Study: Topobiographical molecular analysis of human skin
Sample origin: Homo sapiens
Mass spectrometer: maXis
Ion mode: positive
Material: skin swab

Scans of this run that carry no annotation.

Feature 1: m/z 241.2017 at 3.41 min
95.085	112
109.101	82
123.116	112
124.122	73
127.145	93
133.098	71
183.139	80
183.170	69
195.118	69
225.099	80
239.087	69
239.124	103
239.234	62
241.202	999

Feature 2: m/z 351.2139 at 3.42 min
120.079	80
121.105	71
124.075	74
130.919	83
157.106	83
225.078	71
235.098	80
240.128	74
241.211	74
271.169	68
310.154	68
333.299	77
349.194	142
351.213	999

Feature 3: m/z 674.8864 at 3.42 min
133.081	144
169.044	117
181.048	248
202.125	117
313.092	243
313.150	211
343.098	126
349.185	140
394.192	135
663.892	270
664.900	175
672.405	171
672.913	698
674.883	999

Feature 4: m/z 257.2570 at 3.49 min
95.081	391
103.074	999
112.084	376
117.089	782
135.115	492
139.106	492
159.135	449
165.133	391
182.176	449
187.167	376
219.211	478
239.140	362
247.063	463
255.170	434

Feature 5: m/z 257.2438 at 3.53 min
103.074	333
109.102	200
117.091	130
121.097	174
125.098	107
125.127	92
139.112	226
145.122	92
173.154	163
187.166	137
191.164	96
201.181	133
219.205	159
257.245	999

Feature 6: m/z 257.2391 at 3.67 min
97.063	999
103.077	856
109.099	634
111.086	396
117.093	935
153.128	555
159.138	745
171.160	492
173.150	666
177.160	650
178.099	428
191.202	428
204.092	412
219.206	666

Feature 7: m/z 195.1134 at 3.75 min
97.989	55
109.096	69
121.039	75
125.035	104
137.096	63
139.050	118
151.111	60
152.967	60
153.072	60
163.039	58
170.973	63
182.087	69
185.083	75
195.114	999

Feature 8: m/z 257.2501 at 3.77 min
99.035	500
117.089	999
125.094	500
135.076	522
135.114	817
145.120	658
157.121	545
159.136	817
173.154	726
187.169	772
191.162	681
223.060	522
241.137	522
247.232	545

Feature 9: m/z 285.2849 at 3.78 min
95.085	696
103.075	785
117.093	500
125.096	696
126.098	750
139.110	464
145.121	660
167.142	678
173.151	642
181.159	535
187.168	946
243.234	999
247.242	642
251.076	464

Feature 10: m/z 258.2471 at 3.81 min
95.084	593
103.074	999
111.080	671
117.089	531
121.098	500
135.114	546
139.110	656
145.120	593
163.145	546
173.148	562
187.168	546
215.205	531
219.189	656
258.250	796

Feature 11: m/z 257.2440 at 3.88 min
96.088	61
97.065	56
109.069	58
117.089	165
125.096	92
131.106	68
132.111	70
136.122	61
163.076	124
187.163	105
201.188	58
215.195	97
219.206	75
257.246	999

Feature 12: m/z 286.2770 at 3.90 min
103.077	599
109.102	472
117.090	999
123.112	472
139.110	545
149.132	618
161.141	436
167.139	472
199.221	472
201.180	599
213.157	436
219.184	472
254.119	545
286.281	763

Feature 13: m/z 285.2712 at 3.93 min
95.036	450
101.058	941
103.076	999
107.091	450
109.099	607
111.121	450
121.100	647
145.123	470
163.144	960
177.165	607
201.185	588
221.205	647
247.241	706
261.247	764

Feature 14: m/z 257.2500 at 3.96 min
103.074	194
105.033	281
111.115	148
117.089	292
149.131	176
163.074	999
164.079	116
173.151	116
187.167	137
193.076	95
201.188	88
202.183	127
219.217	162
237.219	113

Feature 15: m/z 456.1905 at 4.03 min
103.050	297
125.055	274
139.046	274
151.040	297
183.107	309
229.048	274
231.088	285
266.105	274
285.273	357
359.085	274
373.736	309
453.213	321
454.206	476
456.189	999

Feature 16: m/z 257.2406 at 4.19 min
93.067	395
97.102	500
103.074	871
105.031	302
125.095	302
135.116	372
145.119	453
149.135	337
153.126	406
163.074	999
164.092	360
167.144	313
187.168	406
215.198	395

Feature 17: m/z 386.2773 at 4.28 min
111.082	66
136.085	154
137.133	71
143.087	63
182.088	96
205.117	63
218.100	63
226.031	63
263.200	63
301.124	80
331.229	71
349.197	85
351.213	93
386.279	999

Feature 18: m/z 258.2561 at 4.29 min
95.084	576
103.075	788
109.101	711
117.091	672
129.094	461
131.104	807
149.129	749
159.138	941
163.075	807
167.143	999
177.166	730
201.183	500
215.198	576
219.206	557

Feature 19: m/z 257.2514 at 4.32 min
97.066	510
103.075	932
107.088	533
111.113	533
121.102	555
125.097	688
125.133	999
138.134	510
153.127	977
195.174	577
214.215	555
219.206	510
223.185	555
237.221	821

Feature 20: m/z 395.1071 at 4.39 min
111.099	90
143.096	102
149.135	106
177.086	98
209.118	94
231.125	94
233.119	94
245.067	86
273.074	90
332.210	86
337.117	98
345.026	98
393.237	208
395.108	999

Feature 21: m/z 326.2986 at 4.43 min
103.075	118
109.100	78
159.113	69
173.093	72
247.235	72
267.265	260
285.277	999
286.282	257
287.283	75
289.180	75
293.209	169
303.285	181
304.291	106
311.221	87

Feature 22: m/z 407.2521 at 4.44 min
111.082	68
121.039	242
129.056	79
139.048	144
184.127	65
189.992	62
229.144	68
290.141	79
355.103	65
370.236	95
389.247	73
390.254	73
405.262	71
407.250	999

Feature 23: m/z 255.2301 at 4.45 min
103.072	999
105.034	744
107.086	705
145.121	666
149.131	470
163.079	431
163.145	607
167.137	529
168.076	450
206.968	450
219.206	529
226.216	979
234.149	490
238.212	431

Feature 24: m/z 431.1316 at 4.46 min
218.056	71
287.053	69
312.059	60
315.047	60
329.061	180
340.054	137
341.066	66
343.043	62
373.084	58
385.057	86
395.286	54
399.241	58
401.087	113
431.132	999

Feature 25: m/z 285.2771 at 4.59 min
97.064	251
103.076	380
107.088	165
121.125	159
149.133	349
165.128	165
167.144	245
173.154	227
195.173	178
199.165	178
205.176	245
229.218	208
240.234	999
241.233	484

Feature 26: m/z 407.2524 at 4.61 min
121.041	72
122.043	69
139.047	182
145.096	102
218.144	72
228.050	75
231.177	78
241.066	180
247.123	69
251.193	72
311.027	72
404.137	81
405.154	114
407.252	999

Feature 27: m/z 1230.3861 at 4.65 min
395.073	269
396.074	74
410.097	264
411.097	97
425.120	999
426.123	325
427.124	65
827.250	719
828.254	189
829.256	77
830.267	37

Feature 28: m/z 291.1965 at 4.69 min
111.115	77
119.083	44
135.113	53
159.113	55
172.116	44
245.190	102
249.140	57
257.190	64
273.187	999
274.190	210
275.186	69
276.195	44
289.293	99
291.199	75

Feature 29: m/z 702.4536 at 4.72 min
105.069	41
197.196	40
250.250	58
260.231	39
263.231	38
278.247	62
280.262	166
281.262	91
288.286	46
298.271	110
299.279	60
316.282	999
317.288	206
318.292	61

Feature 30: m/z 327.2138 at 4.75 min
97.102	133
99.045	82
123.077	79
137.096	76
137.133	127
195.140	79
267.268	187
285.277	999
286.283	273
289.182	127
291.196	155
292.198	79
303.287	339
325.184	101

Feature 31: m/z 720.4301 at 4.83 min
106.084	97
184.113	70
217.158	63
270.276	68
288.289	999
289.292	172
290.188	65
388.080	107
403.099	604
404.105	150
417.127	75
433.147	735
434.154	116
696.564	61

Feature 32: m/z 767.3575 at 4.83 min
123.042	75
145.108	69
257.165	72
305.216	72
333.198	171
335.216	999
336.220	199
337.104	607
337.235	119
425.083	116
426.077	72
427.103	69
455.133	315
456.134	94

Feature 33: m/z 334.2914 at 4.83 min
105.032	94
128.061	102
133.096	98
139.117	81
147.115	85
149.059	354
161.055	90
162.041	94
231.110	111
298.273	94
316.282	563
317.295	132
318.281	115
334.295	999

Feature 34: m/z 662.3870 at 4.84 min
105.031	82
146.089	82
230.246	999
231.249	299
233.073	78
234.986	85
313.194	99
321.200	78
366.142	126
381.153	85
455.130	170
625.412	109
626.333	82
643.333	102

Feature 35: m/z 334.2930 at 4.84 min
105.034	55
149.056	58
150.096	35
173.114	35
183.105	36
242.129	38
280.262	89
281.254	50
298.273	103
314.222	38
316.283	766
317.284	100
318.280	74
334.293	999

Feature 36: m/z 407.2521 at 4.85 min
93.048	45
109.069	40
121.039	106
121.063	35
147.112	34
163.110	34
222.995	40
228.125	34
239.109	41
248.133	34
375.231	34
389.241	241
390.247	61
407.252	999

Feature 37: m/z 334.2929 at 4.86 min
116.052	62
121.077	50
149.059	343
150.062	109
155.110	52
189.168	50
255.030	50
280.263	159
281.267	52
298.275	103
316.284	462
317.286	159
332.314	210
334.295	999

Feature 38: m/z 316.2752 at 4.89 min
95.084	247
105.037	241
109.099	212
113.132	149
149.058	207
203.106	155
209.113	218
254.248	247
269.270	207
279.193	190
280.196	161
280.262	999
281.265	161
298.275	310

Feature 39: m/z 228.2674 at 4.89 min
103.078	88
109.105	102
115.037	121
128.948	84
149.060	116
149.130	102
151.108	107
153.129	88
163.105	102
181.945	79
195.132	112
211.121	102
212.226	93
228.268	999

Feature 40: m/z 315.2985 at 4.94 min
105.032	38
123.082	43
125.098	47
149.024	43
149.057	147
193.109	42
201.168	43
238.166	38
254.246	999
255.248	148
280.263	130
280.696	38
298.272	280
315.300	584

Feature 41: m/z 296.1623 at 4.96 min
103.053	272
121.099	120
131.048	342
132.051	120
135.079	219
136.082	99
163.151	152
167.126	91
239.237	312
257.245	999
258.246	149
275.254	272
280.262	231
296.163	283

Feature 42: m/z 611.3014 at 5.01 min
97.099	69
125.094	76
191.040	64
191.153	54
222.123	69
227.129	163
240.094	52
242.150	52
261.104	57
308.207	57
415.224	59
609.315	71
609.357	69
611.302	999

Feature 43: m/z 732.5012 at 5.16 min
119.085	32
210.224	31
270.276	41
282.277	86
300.286	61
316.320	184
317.322	80
318.299	999
319.303	234
320.300	50
393.309	34
415.214	31
437.193	44

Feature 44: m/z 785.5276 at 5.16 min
268.262	999
269.265	203
270.267	34
371.326	785
372.328	185
373.332	36

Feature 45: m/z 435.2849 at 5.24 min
105.033	74
119.083	85
121.038	96
132.049	89
139.077	99
147.033	74
182.882	85
269.217	74
325.257	81
354.133	92
417.269	96
418.275	103
433.160	290
435.282	999

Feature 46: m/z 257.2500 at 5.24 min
97.102	68
101.061	87
103.074	120
107.082	59
109.101	59
111.113	64
125.096	127
139.108	78
159.132	94
163.142	94
171.137	59
173.152	146
219.204	68
257.247	999

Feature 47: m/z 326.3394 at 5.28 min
98.107	63
111.115	76
149.136	65
237.130	70
267.266	164
268.263	214
273.180	68
285.278	999
286.278	188
291.199	68
293.204	141
303.286	230
304.296	97
326.338	577

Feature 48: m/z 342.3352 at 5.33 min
95.048	41
95.085	42
105.033	65
113.094	39
123.012	41
153.090	44
155.143	41
163.075	72
171.103	39
278.280	41
308.289	74
310.263	42
340.250	48
342.335	999

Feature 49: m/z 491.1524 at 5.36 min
105.033	154
149.059	165
267.055	57
334.095	999
335.097	148
336.093	66
371.078	52
389.093	32
475.102	136
476.107	42
488.322	36

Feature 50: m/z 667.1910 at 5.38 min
105.031	101
149.058	79
305.219	84
353.077	999
354.079	306
355.082	199
367.234	70
386.038	87
401.209	79
511.674	73
579.288	76
647.050	81
665.298	81
665.345	129

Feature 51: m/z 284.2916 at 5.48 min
117.072	176
117.091	248
125.093	176
133.103	304
135.119	248
151.111	224
151.147	176
173.156	176
181.161	216
201.181	208
215.204	232
247.241	176
270.177	200
284.295	999

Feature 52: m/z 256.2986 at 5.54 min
95.084	134
101.057	109
103.073	93
111.080	89
113.124	89
136.122	83
163.146	134
173.150	118
181.159	105
187.171	144
219.211	83
237.216	102
238.240	93
256.299	999

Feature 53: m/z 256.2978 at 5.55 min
103.075	96
117.091	63
121.098	91
125.095	136
131.107	82
135.114	74
153.130	69
163.148	140
165.127	78
187.170	60
211.207	69
215.199	76
239.200	85
256.298	999

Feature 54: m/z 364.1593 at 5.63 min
105.068	393
134.093	303
207.987	303
219.140	333
233.088	363
234.112	333
259.200	288
267.267	288
293.149	288
326.235	257
327.249	272
328.152	318
329.252	318
364.161	999

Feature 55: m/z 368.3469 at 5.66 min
91.055	80
102.094	66
120.104	80
142.073	73
183.049	70
215.173	73
294.055	66
305.174	101
307.136	70
313.204	66
325.160	77
348.279	70
366.136	224
368.351	999

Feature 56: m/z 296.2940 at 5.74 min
109.103	49
112.058	25
125.129	26
147.115	27
199.165	27
201.183	40
217.193	39
219.206	39
239.236	75
257.247	477
258.249	81
275.256	129
276.258	39
296.293	999

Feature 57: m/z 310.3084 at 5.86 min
103.072	77
109.102	77
139.074	81
179.068	120
182.109	77
198.128	91
201.162	77
230.944	81
233.158	81
249.177	84
280.303	250
291.185	81
292.302	113
310.310	999

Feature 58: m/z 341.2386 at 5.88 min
105.035	211
105.072	149
135.115	143
138.086	272
139.093	170
153.129	170
163.075	299
180.999	163
226.033	136
281.142	143
294.099	149
296.293	482
339.332	217
341.240	999

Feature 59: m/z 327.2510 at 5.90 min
95.085	102
117.054	313
117.091	94
149.133	123
153.126	86
181.157	94
251.205	83
267.270	96
285.278	999
286.281	217
303.287	246
310.310	214
311.308	88
327.247	121

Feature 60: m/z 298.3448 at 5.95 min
103.077	72
155.108	89
159.138	78
167.106	92
195.201	75
210.218	81
219.210	107
239.238	131
240.239	128
257.246	999
258.253	277
275.258	537
276.260	128
298.347	409

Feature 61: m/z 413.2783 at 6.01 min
119.061	93
149.099	89
165.956	89
221.167	105
226.102	97
251.235	113
268.113	101
271.234	121
282.134	105
340.153	97
353.164	93
353.268	121
395.264	105
413.278	999

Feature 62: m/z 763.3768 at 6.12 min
146.980	34
321.139	37
365.134	120
366.139	34
421.232	999
422.235	148
423.236	47

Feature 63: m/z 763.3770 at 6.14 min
109.067	67
146.983	91
189.132	58
221.054	108
229.074	58
284.322	108
321.139	84
365.133	173
395.274	58
421.232	999
422.235	348
423.238	135
761.374	62
761.473	65

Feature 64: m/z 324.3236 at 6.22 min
91.057	49
95.086	33
109.101	65
137.133	31
139.111	79
155.106	31
207.176	46
247.238	49
249.256	41
267.269	121
285.278	360
286.280	49
303.287	108
324.324	999

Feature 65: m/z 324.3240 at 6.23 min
113.136	50
145.101	42
151.149	45
153.122	42
159.133	64
168.102	42
171.009	43
205.158	42
268.268	43
285.278	460
286.281	82
303.284	50
304.287	61
324.325	999

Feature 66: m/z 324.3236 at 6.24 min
95.082	50
97.098	81
109.102	54
165.092	48
267.266	133
268.269	56
285.276	435
286.279	108
302.183	50
303.290	191
304.191	67
305.252	50
322.244	66
324.324	999

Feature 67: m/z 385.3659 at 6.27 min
324.325	999
325.328	243

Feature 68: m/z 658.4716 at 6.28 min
157.122	166
161.095	130
227.199	999
228.203	215
233.174	98
315.174	98
383.202	368
384.207	101
484.271	94
641.444	403
642.440	127
656.390	98
656.488	303
658.470	963

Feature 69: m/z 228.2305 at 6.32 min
93.071	59
97.100	49
97.965	57
109.098	49
130.125	52
151.106	54
163.937	158
167.144	123
169.989	74
178.964	52
181.962	69
191.177	67
199.067	57
228.230	999

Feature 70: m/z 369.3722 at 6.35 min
324.324	999
325.327	371
327.192	62

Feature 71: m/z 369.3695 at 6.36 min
106.081	35
107.083	31
109.099	60
121.096	31
151.145	33
199.148	32
226.108	42
281.259	31
324.324	999
325.325	322
326.332	36
351.150	36

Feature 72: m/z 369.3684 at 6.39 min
91.053	45
99.043	47
103.135	43
117.072	47
138.131	43
190.982	53
228.125	49
239.232	47
282.278	43
324.324	999
325.325	289
327.204	53
347.249	47
353.205	53

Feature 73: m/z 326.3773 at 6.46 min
97.100	67
137.131	86
139.111	131
177.163	67
183.106	72
184.216	83
227.201	75
267.268	184
285.276	999
286.278	109
303.287	186
304.295	136
305.139	67
326.378	904

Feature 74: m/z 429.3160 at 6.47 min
133.082	50
197.142	46
203.181	57
236.072	50
285.134	59
297.180	94
298.180	74
311.292	290
312.296	98
324.324	83
406.195	83
414.386	48
427.386	63
429.316	999

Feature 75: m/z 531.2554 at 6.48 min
133.085	60
142.936	54
177.107	77
221.137	32
257.249	30
383.273	29
388.246	28
397.269	29
413.260	37
414.272	35
428.755	28
452.393	59
529.348	184
531.255	999

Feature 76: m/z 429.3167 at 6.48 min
129.069	45
133.082	47
181.187	74
198.137	47
233.115	66
272.138	49
297.184	150
311.292	184
324.324	106
325.337	59
369.301	106
427.134	49
427.280	47
429.317	999

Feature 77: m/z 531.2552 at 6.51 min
133.087	41
142.937	50
221.131	45
233.118	42
280.111	41
283.157	103
339.246	35
413.266	54
451.363	98
452.391	61
491.339	54
521.357	40
529.347	288
531.256	999

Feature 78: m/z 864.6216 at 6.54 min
117.087	124
157.016	112
194.954	116
251.158	96
277.110	108
293.091	96
310.343	92
341.104	88
357.226	92
409.214	96
415.309	120
696.438	96
801.344	92
864.623	999

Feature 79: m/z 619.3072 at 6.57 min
142.937	44
222.198	26
239.081	33
287.144	31
495.321	21
499.359	78
500.362	47
501.372	24
516.373	21
539.416	22
615.473	21
616.491	28
617.492	28
619.307	999

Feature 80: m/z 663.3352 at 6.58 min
142.940	36
195.066	37
239.084	37
243.118	45
265.098	35
319.214	31
363.251	32
543.386	242
544.389	102
545.390	52
559.379	47
583.373	36
659.510	37
663.334	999

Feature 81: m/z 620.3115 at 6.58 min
107.079	193
133.090	200
154.004	289
239.085	296
265.096	317
371.214	207
373.971	214
499.358	289
501.367	200
539.415	696
587.538	220
618.398	214
618.460	207
620.312	999

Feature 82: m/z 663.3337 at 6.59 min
142.938	35
177.109	24
221.142	24
265.099	24
309.123	25
543.386	180
544.390	115
561.395	38
563.401	25
583.431	41
659.506	24
660.509	33
661.524	30
663.335	999

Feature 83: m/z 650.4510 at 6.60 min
117.089	84
165.122	90
189.006	78
190.112	84
199.124	84
216.172	78
245.079	94
319.227	106
353.165	115
359.250	81
480.463	84
641.972	81
646.495	119
650.450	999

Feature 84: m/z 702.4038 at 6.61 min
587.412	42
605.422	999
606.424	296
607.425	75
685.509	46

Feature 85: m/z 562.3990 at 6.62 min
114.981	39
201.109	49
221.146	61
263.235	43
293.207	51
337.146	40
345.240	40
350.278	64
508.365	45
518.337	43
522.647	46
523.329	43
541.334	65
562.398	999

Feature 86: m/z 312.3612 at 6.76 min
105.031	10
107.087	15
111.080	9
121.100	21
133.098	10
135.115	16
136.120	10
137.131	20
139.152	9
219.205	17
237.218	22
245.225	12
265.241	12
312.361	999

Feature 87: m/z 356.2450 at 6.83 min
105.033	610
121.081	555
135.085	583
163.083	721
184.016	610
197.225	860
199.126	610
253.128	721
259.263	999
261.217	583
314.288	610
316.198	694
332.203	943
354.165	971

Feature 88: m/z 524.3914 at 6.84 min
125.094	138
133.083	176
135.080	119
143.102	134
149.129	157
199.151	122
285.268	134
327.199	999
328.201	188
399.311	149
422.180	130
509.403	915
510.407	199
521.212	161

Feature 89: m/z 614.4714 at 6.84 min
129.080	116
133.082	379
142.118	153
168.022	120
183.210	222
221.134	134
315.283	130
366.134	148
415.251	583
416.254	287
597.453	999
598.456	278
599.469	254
612.425	116

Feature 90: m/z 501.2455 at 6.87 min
99.043	55
119.087	59
142.939	75
145.129	53
155.138	57
163.158	66
175.146	90
205.192	127
263.195	75
421.290	72
447.347	57
498.363	105
499.375	72
501.244	999

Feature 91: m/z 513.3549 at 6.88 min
135.075	106
143.017	125
177.090	133
206.238	71
241.214	96
313.209	81
329.211	76
397.267	285
398.278	96
455.309	167
456.312	76
457.360	91
511.340	187
513.353	999
